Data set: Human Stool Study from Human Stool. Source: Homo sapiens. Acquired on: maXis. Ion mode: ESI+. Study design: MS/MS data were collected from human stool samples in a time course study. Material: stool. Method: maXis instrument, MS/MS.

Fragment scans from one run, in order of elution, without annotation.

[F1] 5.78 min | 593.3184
300.175 : 100; 470.254 : 95; 345.172 : 77; 299.169 : 57; 593.317 : 51; 301.176 : 33; 425.250 : 31; 124.078 : 26; 471.256 : 24; 133.082 : 21

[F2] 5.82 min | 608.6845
319.156 : 100; 180.095 : 64; 303.159 : 46; 486.248 : 45; 361.168 : 35; 133.084 : 35; 177.106 : 29; 102.065 : 28; 317.143 : 26; 358.182 : 26

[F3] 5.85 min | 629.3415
303.164 : 100; 168.097 : 91; 184.093 : 65; 185.092 : 46; 304.160 : 42; 126.088 : 42; 166.082 : 39; 275.167 : 39; 309.172 : 37; 321.172 : 36

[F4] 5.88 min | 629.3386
303.163 : 100; 178.083 : 54; 166.083 : 46; 126.088 : 41; 275.167 : 39; 184.093 : 37; 168.096 : 36; 309.175 : 35; 466.217 : 34; 484.221 : 30

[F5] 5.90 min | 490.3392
273.214 : 100; 135.076 : 39; 274.218 : 29; 255.203 : 26; 161.127 : 26; 412.310 : 20; 147.076 : 20; 149.093 : 20; 443.304 : 17; 383.281 : 17

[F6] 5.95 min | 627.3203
291.162 : 100; 303.161 : 36; 184.093 : 34; 150.087 : 32; 168.099 : 31; 292.170 : 28; 273.153 : 26; 275.167 : 24; 126.087 : 22; 166.084 : 22

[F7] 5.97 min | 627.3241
291.164 : 100; 275.170 : 77; 150.089 : 63; 168.097 : 54; 166.081 : 39; 468.235 : 29; 303.161 : 27; 148.071 : 25; 273.150 : 24; 184.091 : 23

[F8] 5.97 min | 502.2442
345.137 : 100; 346.141 : 44; 327.125 : 10; 213.170 : 9; 180.094 : 8; 171.114 : 8; 173.129 : 7; 161.093 : 7; 345.199 : 7; 315.131 : 7

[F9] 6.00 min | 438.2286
130.062 : 100; 131.065 : 16; 126.092 : 10; 311.134 : 9; 166.100 : 8; 166.079 : 8; 291.165 : 8; 283.072 : 7; 356.846 : 6; 202.076 : 6

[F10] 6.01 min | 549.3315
300.175 : 100; 299.168 : 61; 549.331 : 34; 301.178 : 24; 425.255 : 24; 424.252 : 15; 426.262 : 9; 285.151 : 8; 302.183 : 5; 227.146 : 5

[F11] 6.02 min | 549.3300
300.176 : 100; 299.168 : 59; 549.330 : 31; 301.179 : 19; 424.248 : 18; 425.255 : 17; 426.261 : 8; 547.353 : 4; 227.152 : 3

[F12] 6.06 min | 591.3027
464.206 : 100; 466.222 : 85; 589.285 : 49; 297.116 : 41; 467.224 : 40; 465.208 : 39; 299.133 : 36; 591.305 : 28; 468.238 : 13; 300.136 : 11

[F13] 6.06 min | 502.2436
345.137 : 100; 346.139 : 33; 208.062 : 10; 180.098 : 9; 217.162 : 9; 159.088 : 9; 167.086 : 9; 241.101 : 8; 377.138 : 8; 196.098 : 7

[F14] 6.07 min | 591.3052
466.224 : 100; 464.207 : 64; 299.132 : 39; 467.227 : 38; 297.118 : 33; 465.212 : 30; 591.304 : 30; 589.290 : 16; 468.232 : 10; 300.137 : 7

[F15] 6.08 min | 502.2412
345.138 : 100; 333.165 : 20; 346.138 : 17; 347.146 : 17; 471.212 : 14; 222.124 : 13; 334.099 : 13; 187.142 : 13; 152.839 : 11; 343.229 : 11

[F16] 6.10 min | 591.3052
466.224 : 100; 299.132 : 43; 464.209 : 36; 467.227 : 33; 591.304 : 24; 465.215 : 21; 297.116 : 12; 300.136 : 10; 589.288 : 8; 406.202 : 7

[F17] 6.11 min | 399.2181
168.098 : 100; 150.090 : 31; 293.178 : 27; 274.141 : 24; 107.048 : 21; 169.104 : 15; 242.094 : 14; 109.082 : 12; 130.082 : 12; 108.053 : 12

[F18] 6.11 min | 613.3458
180.099 : 100; 181.100 : 15; 305.182 : 10; 126.087 : 9; 486.256 : 8; 303.162 : 7; 611.352 : 6; 287.135 : 5; 469.237 : 5; 175.108 : 5

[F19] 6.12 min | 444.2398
301.148 : 100; 302.148 : 37; 257.154 : 26; 255.205 : 22; 167.144 : 19; 187.141 : 16; 428.314 : 15; 149.061 : 14; 296.157 : 14; 170.112 : 14

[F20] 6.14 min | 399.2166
168.098 : 100; 150.088 : 37; 107.046 : 32; 274.136 : 19; 147.042 : 17; 171.039 : 16; 284.113 : 16; 180.104 : 15; 312.235 : 14; 108.078 : 13

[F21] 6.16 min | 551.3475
426.265 : 100; 301.184 : 76; 551.348 : 48; 427.268 : 24; 300.175 : 22; 299.167 : 14; 302.187 : 13; 126.090 : 5; 425.259 : 4; 428.272 : 4

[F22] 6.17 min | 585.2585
464.209 : 100; 463.196 : 56; 462.198 : 46; 297.114 : 33; 465.212 : 33; 585.252 : 24; 550.334 : 22; 420.213 : 22; 403.185 : 21; 300.176 : 17

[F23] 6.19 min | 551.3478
426.267 : 100; 301.184 : 72; 551.348 : 49; 300.176 : 33; 427.268 : 24; 299.168 : 15; 302.187 : 11; 549.329 : 8; 425.255 : 6; 166.085 : 6

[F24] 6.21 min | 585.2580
462.192 : 100; 463.199 : 85; 464.207 : 58; 404.189 : 29; 297.118 : 23; 344.171 : 21; 585.253 : 21; 331.167 : 18; 390.170 : 17; 346.181 : 16

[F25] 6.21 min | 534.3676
474.347 : 100; 534.370 : 56; 299.232 : 30; 456.337 : 25; 427.314 : 24; 281.215 : 24; 475.354 : 21; 317.242 : 21; 300.234 : 18; 130.061 : 15

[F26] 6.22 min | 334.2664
334.268 : 100; 242.206 : 83; 91.054 : 37; 243.208 : 32; 147.112 : 18; 210.108 : 18; 331.217 : 17; 238.808 : 14; 172.088 : 13; 258.070 : 13

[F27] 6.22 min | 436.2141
144.043 : 100; 130.062 : 61; 291.160 : 19; 145.048 : 19; 150.088 : 14; 116.046 : 13; 357.219 : 9; 126.090 : 9; 302.134 : 8; 267.147 : 7

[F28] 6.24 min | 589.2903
464.209 : 100; 465.214 : 34; 297.118 : 31; 466.223 : 31; 299.131 : 18; 589.291 : 16; 298.120 : 14; 462.193 : 11; 404.190 : 8; 463.196 : 8

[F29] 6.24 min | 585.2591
464.207 : 100; 462.190 : 37; 463.200 : 37; 297.117 : 26; 360.201 : 15; 404.184 : 14; 585.254 : 14; 390.170 : 13; 299.132 : 8; 420.219 : 8

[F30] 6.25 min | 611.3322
180.098 : 100; 361.163 : 34; 303.164 : 29; 486.251 : 26; 287.135 : 22; 320.158 : 18; 333.175 : 17; 304.160 : 16; 166.084 : 16; 126.092 : 13

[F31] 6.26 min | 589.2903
464.208 : 100; 297.117 : 39; 465.212 : 33; 466.224 : 31; 589.291 : 16; 299.132 : 10; 463.201 : 9; 298.118 : 8; 462.192 : 8; 467.228 : 6

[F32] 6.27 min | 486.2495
486.250 : 100; 361.167 : 98; 430.322 : 50; 346.144 : 48; 345.138 : 32; 182.076 : 25; 180.098 : 20; 273.214 : 19; 362.173 : 18; 329.143 : 18

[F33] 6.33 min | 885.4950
885.493 : 100; 760.422 : 17; 343.165 : 15; 217.110 : 14; 759.428 : 13; 180.097 : 13; 656.331 : 12; 391.178 : 12; 428.211 : 12; 697.341 : 12

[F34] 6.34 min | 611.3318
180.098 : 100; 361.170 : 25; 486.253 : 24; 487.250 : 21; 181.103 : 20; 303.163 : 16; 126.089 : 14; 287.133 : 14; 319.160 : 13; 337.061 : 12

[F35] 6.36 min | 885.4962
885.491 : 100; 156.070 : 15; 883.468 : 14; 332.152 : 13; 420.167 : 13; 468.245 : 13; 344.169 : 12; 761.414 : 11; 343.159 : 11; 180.097 : 10

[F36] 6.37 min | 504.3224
444.300 : 100; 273.216 : 83; 504.317 : 51; 255.207 : 33; 445.303 : 31; 210.105 : 23; 204.082 : 19; 192.097 : 15; 121.101 : 14; 161.129 : 14

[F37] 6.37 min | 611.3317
180.099 : 100; 166.086 : 33; 293.185 : 27; 486.250 : 24; 303.166 : 22; 177.113 : 17; 287.136 : 16; 487.254 : 15; 468.133 : 15; 484.240 : 14

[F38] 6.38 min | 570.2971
430.323 : 100; 490.344 : 46; 412.311 : 39; 273.218 : 27; 431.333 : 25; 383.290 : 24; 491.352 : 22; 510.265 : 13; 161.131 : 12; 492.346 : 12

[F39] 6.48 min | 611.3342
168.099 : 100; 293.181 : 90; 275.171 : 49; 150.089 : 47; 169.103 : 17; 294.184 : 16; 276.174 : 12; 166.083 : 8; 151.092 : 7; 233.160 : 6

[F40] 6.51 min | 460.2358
301.148 : 100; 302.156 : 94; 303.161 : 38; 273.158 : 25; 257.163 : 21; 260.156 : 18; 229.128 : 18; 301.188 : 18; 244.119 : 17; 241.133 : 17

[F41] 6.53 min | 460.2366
302.156 : 100; 301.150 : 90; 317.140 : 25; 126.087 : 19; 303.152 : 17; 163.145 : 17; 168.100 : 16; 180.100 : 15; 257.167 : 14; 273.004 : 13

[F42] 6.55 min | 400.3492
400.352 : 100; 147.117 : 19; 187.132 : 14; 156.014 : 14; 321.199 : 14; 210.113 : 14; 261.149 : 13; 161.004 : 12; 384.249 : 12; 346.146 : 12

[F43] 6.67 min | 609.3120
484.233 : 100; 317.141 : 44; 168.099 : 35; 485.232 : 32; 331.156 : 31; 609.310 : 27; 293.176 : 26; 332.160 : 23; 180.097 : 22; 233.155 : 21

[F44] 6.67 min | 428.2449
243.144 : 100; 303.166 : 60; 428.239 : 47; 273.214 : 30; 107.084 : 26; 166.080 : 25; 286.136 : 21; 258.143 : 20; 369.226 : 20; 173.135 : 19

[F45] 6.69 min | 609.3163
484.236 : 100; 133.084 : 47; 168.100 : 40; 485.239 : 38; 331.158 : 37; 317.143 : 27; 166.086 : 22; 293.176 : 19; 177.107 : 18; 150.087 : 17

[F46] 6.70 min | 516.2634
345.140 : 100; 484.233 : 93; 359.155 : 79; 485.231 : 41; 346.143 : 36; 469.229 : 35; 360.157 : 31; 152.110 : 28; 347.146 : 27; 273.118 : 24

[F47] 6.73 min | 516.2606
345.136 : 100; 359.151 : 63; 484.235 : 52; 346.142 : 30; 152.103 : 26; 469.203 : 25; 485.238 : 21; 360.153 : 14; 347.141 : 14; 383.670 : 14

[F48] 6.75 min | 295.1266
121.063 : 100; 107.048 : 85; 147.078 : 51; 149.056 : 39; 103.056 : 29; 115.964 : 19; 122.065 : 18; 140.991 : 17; 108.051 : 16; 171.071 : 15

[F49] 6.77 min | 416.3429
416.344 : 100; 273.214 : 24; 230.119 : 21; 255.209 : 20; 161.128 : 20; 398.335 : 17; 184.110 : 15; 399.333 : 15; 131.083 : 10; 133.099 : 9

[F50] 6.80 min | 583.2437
297.116 : 100; 583.241 : 67; 299.128 : 47; 298.119 : 29; 253.124 : 22; 279.105 : 20; 102.065 : 19; 146.091 : 19; 177.108 : 18; 271.098 : 16

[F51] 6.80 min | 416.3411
230.116 : 100; 184.119 : 67; 242.116 : 60; 288.120 : 56; 398.333 : 49; 273.219 : 47; 243.114 : 44; 253.186 : 42; 170.094 : 40; 161.128 : 39

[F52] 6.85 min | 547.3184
422.234 : 100; 547.316 : 52; 255.144 : 34; 423.239 : 30; 424.244 : 17; 421.227 : 14; 545.332 : 14; 256.149 : 13; 134.093 : 12; 377.235 : 12

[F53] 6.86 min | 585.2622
299.132 : 100; 297.117 : 56; 300.139 : 30; 155.066 : 18; 298.120 : 14; 583.250 : 14; 255.149 : 12; 585.260 : 12; 144.075 : 12; 177.111 : 11

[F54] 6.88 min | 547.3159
422.235 : 100; 255.144 : 38; 423.237 : 36; 547.318 : 24; 271.138 : 6; 256.149 : 6; 424.240 : 5; 362.214 : 4

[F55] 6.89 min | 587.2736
299.134 : 100; 585.251 : 42; 587.274 : 41; 300.134 : 34; 297.121 : 28; 121.084 : 15; 303.159 : 15; 584.250 : 13; 464.195 : 13; 455.242 : 12

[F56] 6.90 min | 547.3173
422.235 : 100; 423.238 : 30; 255.144 : 29; 547.316 : 20; 424.246 : 7; 362.213 : 5; 256.145 : 5; 271.138 : 4; 257.156 : 4

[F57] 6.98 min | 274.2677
274.267 : 100; 256.259 : 33; 206.976 : 9; 155.044 : 9; 102.093 : 9; 107.050 : 9; 143.044 : 9; 214.052 : 8; 216.086 : 8; 186.088 : 8

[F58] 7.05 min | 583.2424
297.116 : 100; 583.244 : 88; 298.117 : 24; 299.131 : 18; 271.100 : 8; 453.204 : 8; 197.106 : 7; 271.136 : 7; 451.207 : 7; 225.093 : 6

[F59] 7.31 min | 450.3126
414.289 : 100; 339.261 : 66; 201.158 : 62; 147.115 : 44; 215.175 : 42; 321.252 : 39; 161.130 : 35; 337.014 : 34; 393.076 : 32; 415.293 : 31

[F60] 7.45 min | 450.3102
414.293 : 100; 339.258 : 58; 321.252 : 48; 135.113 : 42; 199.147 : 31; 340.262 : 29; 415.301 : 28; 337.015 : 26; 107.086 : 26; 145.103 : 25

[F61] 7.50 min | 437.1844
437.184 : 100; 288.026 : 19; 227.179 : 19; 213.158 : 17; 311.051 : 16; 435.251 : 16; 303.115 : 15; 167.049 : 14; 330.671 : 14; 273.155 : 14

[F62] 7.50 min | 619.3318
315.161 : 100; 202.079 : 84; 539.995 : 28; 203.082 : 24; 327.160 : 18; 619.336 : 18; 148.070 : 16; 329.198 : 16; 316.169 : 15; 329.075 : 12

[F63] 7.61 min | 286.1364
201.051 : 100; 143.048 : 23; 171.042 : 17; 286.135 : 16; 202.056 : 14; 135.042 : 13; 159.038 : 11; 173.057 : 10; 116.056 : 9; 115.054 : 9

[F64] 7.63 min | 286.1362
201.050 : 100; 135.042 : 30; 115.053 : 27; 143.046 : 22; 159.040 : 15; 173.056 : 14; 171.041 : 12; 286.135 : 11; 202.054 : 10; 116.055 : 6

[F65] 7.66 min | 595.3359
180.097 : 100; 308.122 : 26; 126.089 : 18; 345.176 : 18; 181.098 : 17; 259.134 : 14; 270.033 : 14; 515.248 : 14; 466.249 : 14; 593.375 : 13

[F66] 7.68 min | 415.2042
119.084 : 100; 413.257 : 47; 135.078 : 34; 145.096 : 16; 159.112 : 15; 130.061 : 14; 105.068 : 14; 91.055 : 13; 120.089 : 13; 251.172 : 13

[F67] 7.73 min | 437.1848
437.184 : 100; 303.113 : 5; 119.087 : 4; 133.098 : 3; 417.319 : 3; 173.125 : 3; 254.200 : 3; 208.065 : 3; 215.172 : 3; 144.087 : 3

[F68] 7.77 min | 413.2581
119.084 : 100; 107.084 : 29; 357.274 : 15; 413.259 : 14; 135.078 : 12; 155.009 : 9; 133.095 : 8; 201.161 : 8; 161.130 : 7; 175.140 : 7

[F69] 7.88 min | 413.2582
413.259 : 100; 119.085 : 15; 135.079 : 4; 155.007 : 4; 107.083 : 2; 357.274 : 2; 147.113 : 2; 120.082 : 2; 105.074 : 2; 157.098 : 2

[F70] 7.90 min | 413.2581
413.257 : 100; 119.084 : 33; 155.008 : 6; 107.085 : 6; 357.279 : 4; 135.077 : 4; 98.983 : 3; 201.154 : 3; 120.089 : 3; 146.097 : 2

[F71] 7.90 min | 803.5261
413.258 : 100; 414.260 : 35; 409.166 : 18; 410.169 : 12; 415.262 : 5; 411.176 : 4; 431.269 : 3

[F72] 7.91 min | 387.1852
175.012 : 100; 331.124 : 37; 275.062 : 17; 227.041 : 15; 231.073 : 13; 147.113 : 11; 332.126 : 10; 176.016 : 9; 309.253 : 7; 193.022 : 6

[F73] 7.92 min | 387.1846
175.012 : 100; 331.123 : 54; 275.060 : 18; 231.074 : 15; 309.250 : 11; 227.041 : 10; 332.126 : 9; 355.254 : 6; 325.246 : 6; 147.115 : 6

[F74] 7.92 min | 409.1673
409.164 : 100; 309.250 : 41; 355.256 : 40; 145.097 : 36; 337.244 : 25; 356.263 : 19; 161.132 : 18; 173.128 : 17; 310.255 : 17; 227.177 : 16

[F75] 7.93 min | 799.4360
409.166 : 100; 413.257 : 72; 410.169 : 25; 391.275 : 24; 373.265 : 16; 355.255 : 10; 411.242 : 9; 414.260 : 8; 411.173 : 6; 437.187 : 6

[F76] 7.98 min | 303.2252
284.285 : 100; 149.093 : 59; 106.083 : 55; 194.104 : 47; 217.195 : 43; 301.152 : 40; 168.114 : 37; 191.975 : 36; 107.103 : 35; 174.131 : 35

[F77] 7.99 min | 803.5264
411.242 : 100; 413.257 : 98; 412.245 : 37; 414.258 : 34; 437.186 : 6; 411.180 : 3

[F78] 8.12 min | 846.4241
437.184 : 100; 119.084 : 86; 415.203 : 85; 281.133 : 38; 135.078 : 35; 416.204 : 28; 129.052 : 9; 120.087 : 7; 432.228 : 7; 147.062 : 6

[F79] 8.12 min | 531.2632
119.084 : 100; 133.061 : 38; 263.118 : 19; 118.082 : 18; 157.092 : 18; 368.128 : 16; 445.209 : 15; 135.077 : 14; 429.238 : 14; 149.131 : 13

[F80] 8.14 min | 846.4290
437.183 : 100; 415.203 : 55; 119.084 : 48; 135.078 : 25; 416.205 : 21; 281.132 : 20; 438.187 : 5; 120.087 : 4; 136.082 : 4

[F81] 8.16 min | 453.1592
191.176 : 100; 201.158 : 73; 189.159 : 62; 413.258 : 51; 121.099 : 45; 145.100 : 36; 105.071 : 36; 247.162 : 36; 163.071 : 36; 187.146 : 36

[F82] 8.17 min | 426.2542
285.237 : 100; 286.243 : 44; 211.197 : 24; 220.161 : 23; 123.043 : 21; 163.147 : 18; 139.035 : 18; 313.173 : 17; 287.114 : 16; 353.136 : 16

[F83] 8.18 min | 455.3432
201.159 : 100; 187.143 : 92; 119.083 : 92; 191.175 : 78; 149.130 : 76; 203.176 : 71; 205.191 : 67; 133.098 : 64; 189.158 : 63; 413.254 : 58

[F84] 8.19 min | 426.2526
285.238 : 100; 155.006 : 27; 109.101 : 26; 133.094 : 25; 185.132 : 22; 161.127 : 21; 254.246 : 19; 97.069 : 17; 62.008 : 17; 119.092 : 16

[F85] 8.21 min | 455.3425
187.145 : 100; 191.176 : 87; 203.175 : 85; 189.159 : 81; 201.159 : 70; 149.129 : 60; 119.083 : 59; 135.115 : 56; 107.083 : 53; 175.144 : 45

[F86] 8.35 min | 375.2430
357.271 : 100; 135.114 : 67; 149.129 : 64; 133.099 : 60; 161.129 : 55; 147.114 : 41; 109.100 : 39; 175.144 : 39; 195.134 : 34; 215.177 : 34

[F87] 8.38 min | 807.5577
415.274 : 100; 416.277 : 27; 433.284 : 18; 357.272 : 7; 417.280 : 5; 434.287 : 4; 413.255 : 3

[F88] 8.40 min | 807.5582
415.274 : 100; 416.276 : 23; 433.283 : 13; 413.259 : 8; 357.269 : 4; 608.917 : 4; 414.265 : 3

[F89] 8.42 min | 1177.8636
357.271 : 100; 358.275 : 23; 375.281 : 17; 785.578 : 13; 339.259 : 12; 155.070 : 7; 376.283 : 6; 767.576 : 5; 786.576 : 4; 359.281 : 4

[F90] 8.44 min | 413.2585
119.084 : 100; 135.079 : 17; 413.258 : 14; 107.084 : 9; 120.087 : 8; 117.068 : 7; 104.061 : 4; 91.053 : 4; 161.130 : 3

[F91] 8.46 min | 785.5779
357.271 : 100; 358.275 : 34; 355.258 : 11; 339.260 : 10; 373.263 : 9; 437.186 : 7; 275.194 : 7; 221.152 : 7; 359.281 : 6; 195.138 : 6

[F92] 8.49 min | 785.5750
357.272 : 100; 358.275 : 31; 215.174 : 12; 437.186 : 11; 339.260 : 10; 355.257 : 7; 373.270 : 5; 375.286 : 5; 221.151 : 5; 275.191 : 4

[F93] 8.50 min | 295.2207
137.057 : 100; 111.043 : 18; 119.082 : 17; 138.061 : 17; 147.081 : 17; 175.108 : 15; 231.166 : 14; 125.060 : 14; 161.007 : 14; 162.102 : 13

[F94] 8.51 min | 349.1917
349.192 : 100; 123.044 : 33; 163.074 : 17; 275.163 : 12; 147.119 : 8; 133.100 : 7; 159.082 : 7; 95.090 : 7; 134.102 : 7; 147.074 : 7

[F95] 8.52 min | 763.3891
437.185 : 100; 349.192 : 98; 438.188 : 28; 350.193 : 19; 439.187 : 6; 351.197 : 5; 440.186 : 4; 372.167 : 3

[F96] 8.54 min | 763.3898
437.184 : 100; 349.192 : 84; 438.188 : 47; 350.196 : 19; 155.068 : 8; 371.175 : 8; 439.189 : 7; 303.113 : 7; 351.184 : 4; 389.203 : 4

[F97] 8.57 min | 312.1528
169.062 : 100; 141.067 : 78; 227.064 : 40; 199.071 : 31; 170.067 : 19; 140.112 : 17; 197.055 : 17; 272.137 : 16; 159.006 : 16; 211.102 : 15

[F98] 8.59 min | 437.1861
437.184 : 100; 299.253 : 24; 303.117 : 23; 268.257 : 9; 145.098 : 6; 155.006 : 6; 263.096 : 6; 401.320 : 6; 155.068 : 5; 177.126 : 5

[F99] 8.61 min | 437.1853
437.183 : 100; 299.251 : 25; 303.117 : 17; 268.255 : 9; 98.983 : 6; 142.024 : 5; 137.058 : 5; 300.247 : 4; 259.092 : 4; 261.068 : 4

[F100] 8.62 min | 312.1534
169.061 : 100; 141.067 : 82; 251.058 : 21; 197.055 : 20; 209.050 : 19; 165.049 : 18; 227.065 : 18; 199.070 : 16; 239.088 : 16; 278.072 : 15
